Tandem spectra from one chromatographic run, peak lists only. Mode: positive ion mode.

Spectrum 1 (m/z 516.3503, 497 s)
mz	121.0648	123.0439	137.0587	163.0740	181.0826	184.8946	195.1007	209.0824	495.8273	516.3515
RA	2	3	4	2	2	2	2	2	2	100

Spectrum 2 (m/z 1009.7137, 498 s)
mz	157.1235	1009.7126
RA	1	100

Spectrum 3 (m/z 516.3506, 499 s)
mz	123.0433	137.0614	181.0879	195.1022	197.0824	211.1025	237.1116	293.1780	325.1717	516.3516
RA	4	1	2	1	1	1	4	1	1	100

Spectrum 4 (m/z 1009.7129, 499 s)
mz	157.1270	369.1906	1009.7139
RA	1	1	100

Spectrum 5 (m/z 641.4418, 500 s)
mz	117.0917	123.0438	125.0216	179.1072	211.0999	237.1181	323.1493	324.1522	353.1614	641.4424
RA	2	1	1	1	1	1	1	1	1	100

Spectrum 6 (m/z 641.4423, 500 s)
mz	117.0922	123.0422	197.0820	223.1001	277.1107	295.1528	323.1536	389.2590	639.4235	641.4412
RA	1	1	1	1	1	1	1	1	1	100

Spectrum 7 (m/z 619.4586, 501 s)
mz	115.0776	331.9551	393.9783	413.9824	415.9777	455.9922	476.0035	477.9928	540.0135	558.0248
RA	10	10	25	15	20	13	28	39	100	29

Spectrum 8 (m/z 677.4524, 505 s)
mz	131.0733	137.0606	267.1257	295.1604	641.4431	641.9431	642.4395	642.9648	675.4926	677.4529
RA	9	8	6	5	40	37	6	7	8	100

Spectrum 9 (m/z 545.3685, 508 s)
mz	137.0574	149.0995	181.0876	209.0755	545.3723
RA	2	2	3	2	100

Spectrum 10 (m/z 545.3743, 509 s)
mz	123.0450	137.0626	163.1180	303.1654	357.1604	524.3560	524.8517	525.3568	543.3999	545.3729
RA	3	2	2	1	1	2	2	2	2	100

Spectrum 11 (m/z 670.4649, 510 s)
mz	117.0922	123.0441	175.1344	197.0885	209.0797	210.0845	237.1138	323.1502	341.1622	670.4646
RA	1	3	2	2	3	2	1	2	1	100

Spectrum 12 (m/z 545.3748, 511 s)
mz	123.0422	197.0841	205.0534	209.0803	237.1145	295.1557	524.3513	524.8417	525.3488	545.3751
RA	1	1	1	1	1	1	2	1	1	100

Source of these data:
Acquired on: maXis
Run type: blank
Method: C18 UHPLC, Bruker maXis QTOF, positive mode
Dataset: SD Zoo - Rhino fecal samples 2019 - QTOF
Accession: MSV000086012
